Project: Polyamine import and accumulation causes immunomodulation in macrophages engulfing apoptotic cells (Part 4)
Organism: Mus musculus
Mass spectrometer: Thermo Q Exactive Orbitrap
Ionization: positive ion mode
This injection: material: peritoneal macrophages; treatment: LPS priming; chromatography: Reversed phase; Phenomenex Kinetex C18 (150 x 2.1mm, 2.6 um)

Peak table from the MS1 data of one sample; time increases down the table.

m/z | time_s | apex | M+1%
132.055 | 202 | 4.7e4 | -
164.094 | 202 | 3.0e4 | -
124.077 | 202 | 2.0e4 | -
68.050 | 203 | 9.0e5 | -
100.060 | 203 | 3.4e5 | -
124.083 | 203 | 1.2e5 | -
86.037 | 203 | 6.2e4 | -
99.019 | 203 | 5.7e4 | -
107.071 | 203 | 4.7e4 | -
230.247 | 203 | 4.1e4 | -
133.051 | 203 | 3.1e4 | -
179.129 | 203 | 3.0e4 | -
116.054 | 203 | 2.9e4 | -
103.087 | 203 | 2.6e4 | -
200.859 | 204 | 2.8e4 | -
166.108 | 204 | 2.3e4 | -
186.087 | 204 | 2.4e4 | -
86.037 | 205 | 5.1e4 | -
74.097 | 205 | 5.2e5 | -
104.071 | 205 | 2.8e4 | -
179.933 | 205 | 2.4e4 | -
74.061 | 205 | 9.3e5 | -
112.051 | 205 | 8.4e5 | -
101.035 | 205 | 2.5e5 | -
80.038 | 205 | 2.5e4 | -
138.066 | 206 | 1.3e6 | -
123.079 | 206 | 9.5e5 | 17
82.049 | 206 | 9.0e5 | -
136.087 | 206 | 8.3e5 | 6
110.072 | 206 | 8.1e5 | -
137.082 | 206 | 7.9e5 | -
121.064 | 206 | 7.4e5 | 7
115.050 | 206 | 6.3e5 | -
161.082 | 206 | 6.1e5 | 9
152.082 | 206 | 5.5e5 | 7
123.055 | 206 | 5.0e5 | -
135.079 | 206 | 4.9e5 | 8
154.097 | 206 | 4.3e5 | 7
197.103 | 206 | 4.2e5 | 10
165.077 | 206 | 4.2e5 | -
120.056 | 206 | 4.1e5 | -
86.043 | 206 | 3.4e5 | -
156.076 | 206 | 3.1e5 | -
148.087 | 206 | 3.1e5 | -
143.081 | 206 | 3.1e5 | -
108.056 | 206 | 2.9e5 | -
82.053 | 206 | 2.7e5 | -
112.063 | 206 | 2.6e5 | -
153.089 | 206 | 2.4e5 | 9
177.113 | 206 | 2.4e5 | -
154.061 | 206 | 2.4e5 | -
134.071 | 206 | 2.4e5 | -
141.066 | 206 | 2.2e5 | -
167.092 | 206 | 2.1e5 | -
160.074 | 206 | 2.0e5 | -
175.097 | 206 | 2.0e5 | 9
129.066 | 206 | 1.9e5 | -
191.092 | 206 | 1.7e5 | -
150.066 | 206 | 1.7e5 | -
218.103 | 206 | 1.6e5 | -
82.042 | 206 | 1.5e5 | 12
135.066 | 206 | 1.5e5 | -
200.093 | 206 | 1.5e5 | -
136.050 | 206 | 1.4e5 | -
97.064 | 206 | 1.3e5 | -
151.098 | 206 | 1.3e5 | -
132.055 | 206 | 1.3e5 | -
133.061 | 206 | 1.2e5 | -
193.108 | 206 | 1.2e5 | -
149.094 | 206 | 1.2e5 | -
121.076 | 206 | 1.1e5 | -
147.066 | 206 | 1.1e5 | -
158.092 | 206 | 1.1e5 | -
119.060 | 206 | 1.1e5 | -
151.074 | 206 | 1.0e5 | -
181.108 | 206 | 1.0e5 | -
70.066 | 206 | 1.0e5 | -
150.090 | 206 | 1.0e5 | -
173.082 | 206 | 1.0e5 | -
146.071 | 206 | 1.0e5 | -
116.082 | 206 | 9.3e4 | -
109.040 | 206 | 8.9e4 | -
181.072 | 206 | 8.2e4 | -
195.087 | 206 | 7.7e4 | -
163.061 | 206 | 7.4e4 | -
111.079 | 206 | 7.3e4 | -
188.092 | 206 | 7.2e4 | -
118.065 | 206 | 7.0e4 | -
182.092 | 206 | 7.0e4 | -
125.095 | 206 | 6.8e4 | -
151.061 | 206 | 6.7e4 | -
159.066 | 206 | 6.6e4 | -
162.090 | 206 | 6.6e4 | -
128.071 | 206 | 6.6e4 | -
86.037 | 206 | 6.0e4 | -
162.066 | 206 | 6.0e4 | -
133.076 | 206 | 5.7e4 | -
142.097 | 206 | 5.6e4 | -
131.060 | 206 | 5.3e4 | -
108.068 | 206 | 5.3e4 | -
142.086 | 206 | 4.9e4 | -
126.030 | 206 | 4.9e4 | -
133.063 | 206 | 4.8e4 | -
125.035 | 206 | 4.7e4 | -
125.058 | 206 | 4.6e4 | -
158.056 | 206 | 4.3e4 | -
169.072 | 206 | 4.2e4 | -
205.108 | 206 | 4.2e4 | -
155.081 | 206 | 4.0e4 | -
170.092 | 206 | 3.7e4 | -
187.097 | 206 | 3.4e4 | -
147.077 | 206 | 3.4e4 | -
141.053 | 206 | 3.2e4 | -
214.108 | 206 | 3.2e4 | -
194.092 | 206 | 3.2e4 | -
190.097 | 206 | 3.1e4 | -
209.103 | 206 | 3.1e4 | -
167.056 | 206 | 2.9e4 | -
70.041 | 206 | 2.9e4 | -
111.021 | 206 | 2.8e4 | -
168.125 | 206 | 2.7e4 | -
184.075 | 206 | 2.7e4 | -
150.085 | 206 | 2.3e4 | -
73.077 | 206 | 2.3e4 | -
190.072 | 206 | 2.3e4 | -
234.169 | 206 | 2.2e4 | -
216.087 | 206 | 2.2e4 | -
85.077 | 206 | 1.2e6 | -
72.045 | 206 | 9.9e5 | 3
139.074 | 206 | 4.4e5 | -
74.048 | 206 | 4.3e5 | -
87.056 | 206 | 3.2e5 | -
128.058 | 206 | 2.2e5 | -
116.058 | 206 | 1.6e5 | -
73.040 | 206 | 1.6e5 | -
73.053 | 206 | 1.5e5 | -
172.071 | 206 | 8.3e4 | -
128.082 | 206 | 6.9e4 | -
114.068 | 206 | 6.4e4 | -
130.097 | 206 | 2.9e4 | -
162.907 | 206 | 2.8e4 | -
95.057 | 206 | 2.7e4 | -
391.283 | 206 | 2.6e4 | -
75.032 | 206 | 2.6e4 | -
114.079 | 206 | 2.4e4 | -
118.050 | 206 | 3.9e5 | -
127.050 | 206 | 1.7e5 | -
166.061 | 206 | 7.6e4 | -
117.022 | 206 | 3.7e4 | -
169.108 | 206 | 2.2e4 | -
160.079 | 207 | 3.4e4 | -
149.090 | 207 | 2.9e4 | -
145.097 | 207 | 2.3e4 | -
130.050 | 207 | 5.4e4 | -
96.045 | 207 | 3.7e4 | -
79.042 | 207 | 3.6e4 | -
97.059 | 207 | 3.3e4 | -
164.069 | 207 | 2.7e4 | -
86.037 | 207 | 6.2e4 | -
782.566 | 208 | 2.0e4 | -
97.053 | 209 | 3.0e4 | -
113.076 | 209 | 3.0e4 | -
83.072 | 209 | 2.6e4 | -
106.040 | 209 | 3.2e4 | -
157.097 | 209 | 4.5e4 | -
100.027 | 209 | 3.5e4 | -
106.050 | 209 | 3.0e4 | -
216.123 | 209 | 2.5e4 | -
150.085 | 209 | 2.4e4 | -
157.080 | 209 | 2.3e4 | -
162.077 | 209 | 2.2e4 | -
127.061 | 209 | 2.0e4 | -
192.087 | 210 | 3.1e4 | -
174.077 | 210 | 3.0e4 | -
160.087 | 210 | 2.4e4 | -
126.093 | 210 | 2.2e4 | -
186.077 | 210 | 2.2e4 | -
83.055 | 210 | 7.3e4 | -
250.177 | 210 | 2.9e4 | -
70.041 | 210 | 2.1e4 | -
83.058 | 211 | 4.9e5 | -
81.043 | 211 | 1.4e5 | -
155.129 | 211 | 4.5e4 | -
123.043 | 211 | 2.2e4 | -
194.117 | 211 | 2.0e4 | -
73.072 | 211 | 1.2e5 | -
83.057 | 211 | 9.7e4 | -
140.076 | 211 | 7.6e4 | -
86.037 | 211 | 6.3e4 | -
106.053 | 211 | 2.6e4 | -
232.118 | 211 | 2.5e4 | -
136.075 | 211 | 2.3e4 | -
180.113 | 211 | 2.0e4 | -
190.108 | 211 | 3.9e4 | -
116.046 | 211 | 3.3e4 | -
166.080 | 211 | 2.8e4 | -
179.056 | 211 | 2.6e4 | -
89.035 | 211 | 2.5e4 | -
132.085 | 211 | 2.2e4 | -
354.284 | 211 | 2.2e4 | -
187.097 | 211 | 2.1e4 | -
789.617 | 211 | 2.1e4 | -
413.265 | 212 | 1.3e5 | 32
391.283 | 212 | 7.6e4 | 28
172.096 | 212 | 2.9e4 | -
168.125 | 212 | 2.5e4 | -
187.126 | 212 | 2.1e4 | -
112.040 | 212 | 2.0e4 | -
234.169 | 212 | 2.0e4 | -
113.067 | 212 | 7.2e4 | -
436.340 | 213 | 2.3e4 | -
68.050 | 213 | 8.7e5 | -
82.053 | 213 | 2.7e5 | -
81.043 | 213 | 1.7e5 | -
124.083 | 213 | 1.4e5 | -
113.075 | 213 | 7.1e4 | -
99.059 | 213 | 6.8e4 | -
73.066 | 213 | 3.3e4 | -
179.100 | 213 | 2.9e4 | -
103.087 | 213 | 2.6e4 | -
126.055 | 213 | 2.3e4 | -
144.085 | 213 | 2.0e4 | -
140.086 | 213 | 7.7e4 | -
86.037 | 213 | 5.7e4 | -
211.082 | 213 | 4.6e4 | -
202.108 | 214 | 1.6e5 | -
170.056 | 214 | 4.2e4 | -
137.095 | 214 | 3.6e4 | -
170.092 | 214 | 2.7e4 | -
124.063 | 214 | 2.5e4 | -
129.029 | 214 | 2.5e4 | -
184.075 | 214 | 2.2e4 | -
95.061 | 214 | 1.1e6 | -
139.070 | 214 | 6.4e4 | -
140.058 | 214 | 6.1e4 | -
99.052 | 214 | 4.9e4 | -
114.079 | 214 | 3.2e4 | -
75.032 | 214 | 3.0e4 | -
106.052 | 214 | 2.5e4 | -
179.933 | 214 | 2.4e4 | -
80.038 | 214 | 2.3e4 | -
242.283 | 214 | 5.0e4 | -
96.045 | 214 | 2.8e4 | -
100.060 | 215 | 2.6e5 | -
124.092 | 215 | 7.4e4 | -
113.054 | 216 | 3.6e4 | -
95.057 | 216 | 2.8e4 | -
124.059 | 216 | 2.6e4 | -
122.048 | 216 | 2.0e4 | -
117.066 | 216 | 9.2e5 | -
74.061 | 216 | 7.0e5 | 5
75.056 | 216 | 4.7e5 | -
140.077 | 216 | 7.3e4 | -
86.037 | 216 | 7.0e4 | -
143.045 | 216 | 3.1e4 | -
250.177 | 216 | 2.6e4 | -
99.069 | 216 | 2.0e4 | -
179.056 | 216 | 2.0e4 | -
72.045 | 217 | 1.0e6 | -
114.103 | 217 | 3.3e4 | -
126.093 | 217 | 2.2e4 | -
86.024 | 217 | 2.2e4 | -
124.051 | 218 | 1.0e6 | -
113.067 | 218 | 8.0e4 | -
86.037 | 218 | 6.5e4 | -
167.056 | 218 | 2.7e4 | -
174.077 | 218 | 2.5e4 | -
121.059 | 218 | 2.5e4 | -
194.140 | 218 | 2.5e4 | -
187.097 | 218 | 2.3e4 | -
179.084 | 218 | 2.3e4 | -
70.041 | 218 | 2.2e4 | -
133.076 | 218 | 2.2e4 | -
148.050 | 218 | 2.0e4 | -
95.061 | 219 | 1.2e6 | -
119.053 | 219 | 2.2e4 | -
112.051 | 219 | 9.0e5 | -
160.074 | 219 | 1.6e5 | -
124.083 | 219 | 1.3e5 | -
174.090 | 219 | 9.8e4 | -
140.077 | 219 | 8.4e4 | -
137.058 | 219 | 3.9e4 | -
152.045 | 219 | 3.4e4 | -
181.084 | 219 | 3.3e4 | -
106.051 | 219 | 3.2e4 | -
164.069 | 219 | 3.1e4 | -
67.030 | 219 | 2.8e4 | -
110.035 | 219 | 2.6e4 | -
114.079 | 219 | 2.5e4 | -
148.074 | 219 | 2.3e4 | -
157.080 | 219 | 2.1e4 | -
176.101 | 219 | 2.1e4 | -
155.101 | 220 | 2.3e4 | -
100.067 | 220 | 1.2e5 | -
117.066 | 220 | 9.5e5 | -
74.061 | 220 | 9.4e5 | -
113.035 | 220 | 1.5e5 | -
113.067 | 220 | 8.1e4 | -
130.097 | 220 | 3.4e4 | -
186.087 | 220 | 3.0e4 | -
114.079 | 220 | 2.8e4 | -
155.069 | 220 | 2.7e4 | -
129.029 | 220 | 2.6e4 | -
220.082 | 220 | 2.0e4 | -
68.050 | 221 | 8.6e5 | -
82.053 | 221 | 2.6e5 | -
86.037 | 221 | 7.3e4 | -
104.035 | 221 | 5.7e4 | -
180.100 | 221 | 5.4e4 | -
95.061 | 221 | 1.2e6 | -
72.045 | 221 | 1.0e6 | -
184.108 | 221 | 5.2e4 | -
106.050 | 221 | 3.7e4 | -
70.029 | 221 | 2.9e4 | -
119.082 | 221 | 2.3e4 | -
140.092 | 221 | 2.0e4 | -
702.212 | 221 | 2.2e5 | -
73.072 | 221 | 1.2e5 | -
707.166 | 221 | 7.9e4 | 52
180.089 | 221 | 5.5e4 | -
87.044 | 221 | 3.5e4 | -
164.094 | 221 | 2.6e4 | -
703.212 | 222 | 1.8e5 | 48
102.068 | 222 | 4.0e4 | -
730.241 | 222 | 3.7e4 | -
153.065 | 222 | 2.4e4 | -
179.063 | 222 | 2.2e4 | -
124.083 | 222 | 1.1e5 | -
105.045 | 222 | 7.8e4 | -
118.065 | 222 | 2.5e4 | -
179.933 | 222 | 2.5e4 | -
124.039 | 222 | 2.1e4 | -
189.077 | 222 | 2.5e4 | -
168.125 | 222 | 2.3e4 | -
68.050 | 223 | 8.1e5 | -
92.035 | 223 | 1.0e5 | -
117.030 | 223 | 8.7e4 | -
86.037 | 223 | 6.7e4 | -
89.035 | 223 | 3.0e4 | -
75.032 | 223 | 2.7e4 | -
96.045 | 223 | 2.5e4 | -
150.085 | 223 | 2.0e4 | -
113.067 | 223 | 6.9e4 | -
113.068 | 223 | 6.0e4 | -
139.050 | 223 | 5.5e4 | -
160.074 | 223 | 1.2e5 | -
169.072 | 223 | 3.0e4 | -
112.051 | 224 | 8.4e5 | -
213.146 | 224 | 2.9e4 | -
81.048 | 224 | 6.3e4 | -
96.922 | 224 | 2.4e4 | -
190.920 | 224 | 2.2e4 | -
113.076 | 225 | 3.4e4 | -
276.877 | 226 | 3.4e4 | -
80.949 | 226 | 1.1e6 | -
788.614 | 226 | 2.3e5 | -
107.967 | 226 | 2.2e5 | -
102.128 | 227 | 1.1e6 | -
88.068 | 227 | 1.0e6 | -
95.061 | 227 | 1.0e6 | -
222.954 | 227 | 1.0e6 | -
116.082 | 227 | 9.4e5 | -
224.987 | 227 | 9.3e5 | -
125.071 | 227 | 9.3e5 | -
73.077 | 227 | 9.2e5 | -
168.113 | 227 | 9.0e5 | -
345.896 | 227 | 8.3e5 | -
277.909 | 227 | 8.2e5 | -
249.914 | 227 | 8.2e5 | -
194.117 | 227 | 8.2e5 | -
85.077 | 227 | 8.0e5 | -
317.901 | 227 | 7.8e5 | -
413.884 | 227 | 7.8e5 | -
242.925 | 227 | 7.4e5 | -
139.086 | 227 | 7.4e5 | -
136.112 | 227 | 6.2e5 | -
354.931 | 227 | 5.5e5 | -
221.993 | 227 | 5.3e5 | -
180.113 | 227 | 5.1e5 | -
102.067 | 227 | 4.9e5 | -
289.176 | 227 | 4.9e5 | -
65.020 | 227 | 4.9e5 | -
87.056 | 227 | 4.8e5 | -
402.357 | 227 | 4.3e5 | -
122.072 | 227 | 3.9e5 | -
234.040 | 227 | 3.9e5 | -
136.062 | 227 | 3.9e5 | -
102.068 | 227 | 3.7e5 | -
126.066 | 227 | 3.6e5 | -
703.573 | 227 | 3.4e5 | -
248.055 | 227 | 3.4e5 | -
128.082 | 227 | 3.2e5 | -
496.338 | 227 | 3.1e5 | -
163.097 | 227 | 1.1e6 | -
164.118 | 227 | 1.0e6 | -
87.092 | 227 | 1.0e6 | -
99.092 | 227 | 9.0e5 | -
126.103 | 227 | 7.6e5 | -
151.098 | 227 | 7.6e5 | -
113.517 | 227 | 7.5e5 | -
